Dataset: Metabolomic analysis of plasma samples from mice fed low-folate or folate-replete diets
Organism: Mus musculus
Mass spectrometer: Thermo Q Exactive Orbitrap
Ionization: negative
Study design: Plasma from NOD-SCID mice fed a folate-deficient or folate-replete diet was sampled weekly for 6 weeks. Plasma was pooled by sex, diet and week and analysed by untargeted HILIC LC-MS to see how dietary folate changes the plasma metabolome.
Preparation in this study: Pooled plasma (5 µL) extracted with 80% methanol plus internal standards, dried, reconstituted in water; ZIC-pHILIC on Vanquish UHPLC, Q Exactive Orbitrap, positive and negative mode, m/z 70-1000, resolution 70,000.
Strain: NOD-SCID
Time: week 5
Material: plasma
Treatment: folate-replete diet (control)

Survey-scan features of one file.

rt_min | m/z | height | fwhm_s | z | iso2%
9.52 | 166.052 | 5.1e4 | 8 | - | -
9.52 | 267.073 | 5.1e4 | 20 | - | -
9.52 | 404.106 | 4.7e4 | 12 | - | -
9.52 | 289.003 | 4.0e4 | 5 | - | -
9.52 | 391.104 | 4.0e4 | 11 | - | -
9.52 | 245.013 | 4.0e4 | 9 | - | -
9.52 | 221.083 | 3.5e4 | 26 | - | -
9.52 | 508.005 | 3.3e4 | 7 | - | -
9.52 | 123.994 | 3.2e4 | 5 | - | -
9.52 | 548.944 | 2.8e4 | 12 | - | -
9.52 | 288.975 | 2.6e4 | 12 | - | -
9.54 | 278.043 | 2.0e5 | 13 | - | -
9.54 | 164.000 | 1.7e5 | 18 | - | -
9.54 | 299.970 | 7.6e4 | 20 | - | -
9.54 | 206.011 | 7.1e4 | 13 | - | -
9.54 | 266.089 | 7.0e4 | 14 | - | -
9.54 | 293.082 | 6.9e4 | 13 | - | -
9.54 | 243.019 | 6.1e4 | 9 | - | -
9.54 | 153.028 | 6.0e4 | 12 | - | -
9.54 | 425.041 | 5.0e4 | 8 | - | -
9.54 | 300.026 | 4.3e4 | 9 | - | -
9.54 | 123.992 | 3.8e4 | 16 | - | -
9.54 | 151.052 | 3.3e4 | 20 | - | -
9.54 | 231.088 | 2.9e4 | 57 | - | -
9.54 | 409.100 | 2.7e4 | 18 | - | -
9.56 | 419.958 | 9.3e4 | 14 | - | -
9.56 | 310.997 | 7.9e4 | 13 | - | -
9.56 | 305.012 | 6.4e4 | 16 | - | -
9.56 | 405.919 | 3.4e4 | 15 | - | -
9.56 | 118.041 | 3.3e4 | 9 | - | -
9.56 | 376.969 | 3.3e4 | 11 | - | -
9.57 | 453.928 | 1.4e5 | 14 | 1 | 34
9.57 | 319.955 | 4.9e4 | 11 | - | -
9.57 | 229.972 | 3.1e4 | 11 | - | -
9.57 | 342.136 | 2.7e4 | 6 | - | -
9.59 | 222.044 | 1.4e5 | 12 | - | -
9.59 | 210.932 | 1.1e5 | 26 | - | -
9.59 | 313.052 | 8.5e4 | 13 | - | -
9.59 | 202.120 | 7.7e4 | 12 | - | -
9.59 | 167.108 | 5.6e4 | 51 | - | -
9.59 | 269.965 | 5.6e4 | 13 | - | -
9.59 | 273.009 | 4.8e4 | 35 | - | -
9.59 | 218.812 | 4.3e4 | 11 | - | -
9.59 | 435.918 | 3.6e4 | 22 | - | -
9.59 | 168.837 | 3.5e4 | 8 | - | -
9.59 | 325.079 | 2.9e4 | 14 | - | -
9.59 | 214.811 | 2.7e4 | 7 | - | -
9.61 | 208.935 | 2.8e5 | 28 | - | -
9.61 | 145.051 | 1.3e5 | 13 | - | -
9.61 | 298.991 | 5.2e4 | 13 | - | -
9.61 | 220.808 | 4.5e4 | 11 | - | -
9.61 | 301.060 | 4.3e4 | 15 | - | -
9.61 | 483.896 | 3.2e4 | 11 | - | -
9.61 | 116.080 | 2.5e4 | 13 | - | -
9.63 | 99.045 | 6.4e4 | 17 | - | -
9.63 | 265.020 | 4.8e4 | 12 | - | -
9.63 | 295.229 | 3.5e4 | 49 | - | -
9.63 | 216.811 | 3.5e4 | 7 | - | -
9.63 | 170.834 | 3.3e4 | 12 | - | -
9.63 | 93.002 | 3.1e4 | 21 | - | -
9.63 | 120.997 | 2.6e4 | 14 | - | -
9.65 | 170.046 | 6.0e4 | 15 | - | -
9.65 | 382.990 | 2.9e4 | 13 | - | -
9.65 | 136.041 | 2.8e4 | 20 | - | -
9.65 | 218.807 | 2.8e4 | 12 | - | -
9.67 | 225.100 | 1.4e5 | 13 | - | -
9.67 | 144.067 | 8.1e4 | 13 | - | -
9.67 | 86.025 | 5.9e4 | 17 | - | -
9.67 | 134.046 | 3.5e4 | 12 | - | -
9.67 | 206.950 | 2.8e4 | 14 | - | -
9.69 | 209.935 | 3.5e4 | 34 | - | -
9.71 | 324.095 | 2.3e5 | 12 | 1 | -
9.71 | 193.036 | 8.4e4 | 21 | - | -
9.71 | 239.066 | 7.2e4 | 11 | - | -
9.71 | 261.073 | 6.1e4 | 11 | - | -
9.71 | 243.063 | 5.0e4 | 11 | - | -
9.71 | 294.889 | 3.3e4 | 14 | - | -
9.73 | 251.033 | 2.1e5 | 11 | - | -
9.73 | 272.087 | 1.5e5 | 9 | - | -
9.73 | 199.073 | 5.0e4 | 11 | - | -
9.73 | 204.052 | 4.9e4 | 15 | - | -
9.73 | 329.031 | 4.7e4 | 11 | - | -
9.73 | 255.040 | 3.8e4 | 11 | - | -
9.73 | 156.955 | 3.5e4 | 13 | - | -
9.73 | 271.975 | 3.5e4 | 7 | - | -
9.73 | 276.094 | 2.9e4 | 7 | - | -
9.75 | 896.911 | 1.9e5 | 15 | 2 | -
9.75 | 161.057 | 4.1e4 | 13 | - | -
9.75 | 446.153 | 3.2e4 | 7 | - | -
9.77 | 265.084 | 1.3e5 | 11 | - | -
9.77 | 144.028 | 1.0e5 | 9 | - | -
9.77 | 279.000 | 9.8e4 | 9 | - | -
9.77 | 231.982 | 7.7e4 | 11 | - | -
9.77 | 281.087 | 4.1e4 | 7 | - | -
9.77 | 258.071 | 3.9e4 | 8 | - | -
9.77 | 144.016 | 3.8e4 | 8 | - | -
9.77 | 145.992 | 3.3e4 | 9 | - | -
9.77 | 172.993 | 3.1e4 | 68 | - | -
9.77 | 159.993 | 3.1e4 | 8 | - | -
9.77 | 364.890 | 3.0e4 | 17 | - | -
